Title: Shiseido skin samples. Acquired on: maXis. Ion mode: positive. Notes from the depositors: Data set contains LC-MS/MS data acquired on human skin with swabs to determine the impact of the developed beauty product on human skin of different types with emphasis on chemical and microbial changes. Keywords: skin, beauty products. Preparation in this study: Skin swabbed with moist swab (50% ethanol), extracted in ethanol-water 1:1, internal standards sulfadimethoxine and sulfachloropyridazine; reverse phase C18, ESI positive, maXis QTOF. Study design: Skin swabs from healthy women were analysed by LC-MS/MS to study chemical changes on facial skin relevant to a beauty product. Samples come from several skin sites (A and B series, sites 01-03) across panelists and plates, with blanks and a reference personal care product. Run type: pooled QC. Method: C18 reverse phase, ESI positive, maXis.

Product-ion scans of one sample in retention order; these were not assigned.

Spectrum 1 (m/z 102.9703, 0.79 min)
79.020 15
84.959 100
88.026 10
97.028 38
102.969 9

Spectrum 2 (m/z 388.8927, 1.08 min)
230.926 27
292.819 24
318.868 27
320.882 24
334.849 24
336.883 38
346.381 26
352.865 36
354.885 39
360.873 31
365.354 29
370.887 39
372.889 45
388.894 100

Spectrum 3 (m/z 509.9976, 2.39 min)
247.932 11
270.928 13
283.980 11
321.924 17
345.890 12
355.901 12
366.842 11
451.500 27
461.903 11
489.511 11
498.504 25
507.497 100
507.999 20
509.995 14

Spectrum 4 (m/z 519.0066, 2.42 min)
215.200 43
239.095 47
248.860 50
349.966 68
424.826 40
431.359 47
432.868 50
456.086 44
464.154 40
464.472 46
472.851 50
498.484 94
507.489 100
514.303 41

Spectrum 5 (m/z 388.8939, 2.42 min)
149.020 29
289.888 33
310.917 32
314.850 37
330.396 48
332.862 32
352.872 57
354.882 33
368.357 31
369.382 40
370.881 57
385.819 33
386.885 28
388.889 100

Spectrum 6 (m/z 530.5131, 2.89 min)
234.960 32
253.912 74
271.932 32
293.017 37
296.820 43
299.876 32
358.902 30
366.864 32
416.783 32
426.838 37
483.950 40
498.796 31
507.500 100
510.013 34

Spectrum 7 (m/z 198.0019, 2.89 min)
97.101 14
110.842 2
123.046 2
154.070 12
154.122 13
161.054 10
170.111 11
174.975 14
175.996 6
192.982 8
197.999 100

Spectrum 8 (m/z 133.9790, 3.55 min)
106.962 56
116.002 31
124.975 74
133.981 100

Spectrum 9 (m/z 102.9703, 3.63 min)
79.019 11
84.959 100
88.024 46
91.025 19
94.990 8
102.970 24

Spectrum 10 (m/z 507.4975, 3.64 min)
290.896 13
323.858 14
344.845 15
348.982 14
354.173 14
379.387 16
406.890 15
444.329 14
451.490 19
477.817 16
478.861 13
498.499 19
499.001 15
507.501 100

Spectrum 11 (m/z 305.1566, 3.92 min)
196.915 8
206.939 8
229.081 9
235.088 6
238.866 10
240.899 8
249.947 9
250.075 5
276.913 9
285.166 7
296.934 7
303.083 7
303.139 7
305.159 100

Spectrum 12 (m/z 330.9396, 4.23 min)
210.112 24
226.873 39
258.894 39
272.884 32
276.905 93
277.862 33
278.916 28
280.888 31
292.899 34
294.916 100
312.924 91
313.202 46
320.911 28
329.220 46

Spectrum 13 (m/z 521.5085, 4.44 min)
322.348 34
365.131 19
404.851 17
423.340 18
428.837 21
451.486 17
480.508 18
498.492 18
499.004 16
507.494 100
508.002 37
509.001 21
511.867 16
519.021 19

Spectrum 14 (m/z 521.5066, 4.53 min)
250.917 17
283.901 19
395.481 17
433.937 32
452.803 17
498.490 84
498.992 18
503.455 16
507.497 100
507.593 19
507.941 16
507.997 22
516.500 17
518.999 16

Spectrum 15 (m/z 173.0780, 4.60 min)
84.971 8
149.943 15
154.955 9
156.975 14
163.962 14
173.080 100

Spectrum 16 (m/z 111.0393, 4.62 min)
79.020 91
88.023 100
92.985 50
97.028 49
108.020 67

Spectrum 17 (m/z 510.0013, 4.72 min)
245.904 14
249.922 15
311.982 15
319.938 20
320.921 16
326.921 14
388.885 15
395.481 15
450.164 14
490.129 19
498.495 69
498.991 26
507.502 100
507.997 41

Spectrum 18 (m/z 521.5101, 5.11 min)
124.078 23
228.913 19
232.896 24
395.487 26
395.840 19
401.284 19
433.951 29
453.939 19
498.494 40
499.008 17
507.497 100
507.992 37
509.988 19
511.019 20

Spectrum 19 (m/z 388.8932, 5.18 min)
290.898 37
314.857 36
316.850 48
334.856 38
345.019 32
350.857 55
351.982 34
352.872 63
354.882 35
368.865 36
369.881 32
370.871 50
387.242 52
388.890 100

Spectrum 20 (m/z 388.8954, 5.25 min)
192.902 28
249.937 28
291.912 38
310.913 35
316.848 82
332.867 40
334.852 27
341.875 21
352.867 36
368.880 32
370.887 100
372.878 49
379.878 23
388.898 78

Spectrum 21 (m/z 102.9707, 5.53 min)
79.017 17
79.886 6
84.959 100
88.025 19
91.028 24
102.972 35

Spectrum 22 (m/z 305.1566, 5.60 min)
113.848 2
143.952 2
166.971 2
224.108 2
226.986 5
246.886 7
254.883 4
267.913 16
270.881 13
305.155 100

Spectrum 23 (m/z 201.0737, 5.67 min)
84.958 11
94.945 3
125.900 3
152.981 16
167.103 18
178.001 10
182.934 12
201.073 100

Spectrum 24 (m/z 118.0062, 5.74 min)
82.029 11
99.001 69
100.030 100

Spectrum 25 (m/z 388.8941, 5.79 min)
99.988 29
256.882 29
274.889 31
287.162 37
290.907 28
292.904 38
310.910 28
314.845 25
350.869 28
368.878 57
370.889 32
386.885 27
387.274 48
388.891 100

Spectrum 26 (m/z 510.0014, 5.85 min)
228.901 50
262.829 42
291.887 45
398.865 56
402.089 61
433.944 68
466.835 49
472.288 42
472.801 54
480.500 42
498.486 61
499.000 81
507.490 100
508.000 98

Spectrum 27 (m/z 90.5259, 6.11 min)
79.018 100
88.022 25
88.525 48

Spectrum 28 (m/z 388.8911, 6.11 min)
216.024 33
243.004 44
252.919 38
290.964 44
299.897 51
314.839 40
329.877 39
368.874 53
369.867 34
370.888 35
380.884 33
386.889 51
387.255 45
388.890 100

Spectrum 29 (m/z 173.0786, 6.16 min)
113.044 9
115.993 5
124.153 5
156.952 28
159.975 6
173.077 100

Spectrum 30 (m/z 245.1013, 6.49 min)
180.028 41
200.943 52
210.942 35
215.074 31
234.003 7
245.101 100

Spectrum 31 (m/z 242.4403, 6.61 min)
208.072 6
214.924 34
220.762 6
221.923 52
222.033 34
223.931 44
230.929 100
232.932 34
233.934 35

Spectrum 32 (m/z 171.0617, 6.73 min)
134.943 24
152.968 33
171.064 100

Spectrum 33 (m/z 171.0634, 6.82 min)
148.959 23
152.962 36
171.060 100

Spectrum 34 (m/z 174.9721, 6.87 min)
116.964 52
123.115 8
125.970 50
156.969 35
164.087 49
174.972 100

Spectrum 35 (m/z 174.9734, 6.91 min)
99.032 6
127.962 10
156.960 49
162.974 29
169.060 5
174.974 100

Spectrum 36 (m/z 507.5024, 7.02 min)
271.928 42
313.368 25
315.383 27
358.861 24
396.169 26
402.359 30
432.936 30
451.505 31
452.807 47
455.881 33
496.303 34
498.498 100
498.986 29
507.498 89

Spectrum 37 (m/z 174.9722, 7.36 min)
84.958 18
96.532 6
137.392 6
168.225 6
174.976 100

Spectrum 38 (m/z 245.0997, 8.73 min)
163.997 3
192.067 3
196.833 3
202.159 3
245.102 100

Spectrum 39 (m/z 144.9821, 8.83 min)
103.953 11
117.088 5
121.966 100
122.972 15
144.980 52

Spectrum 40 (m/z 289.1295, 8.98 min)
182.110 94
242.847 100
287.138 43

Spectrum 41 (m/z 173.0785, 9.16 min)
171.992 16
172.089 78
173.081 100
173.194 28

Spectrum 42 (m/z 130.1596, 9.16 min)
117.523 19
128.113 29
130.157 100

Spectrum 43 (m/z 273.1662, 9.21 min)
140.865 17
184.889 57
270.814 18
271.149 100

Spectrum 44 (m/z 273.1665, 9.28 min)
80.953 88
139.091 90
205.011 100
205.077 84
205.100 98
211.162 88
229.003 79
251.001 67

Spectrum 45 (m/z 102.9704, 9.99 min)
81.016 5
84.960 100
88.023 15
97.029 19
98.029 4
102.971 40

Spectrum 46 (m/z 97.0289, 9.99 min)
97.009 100
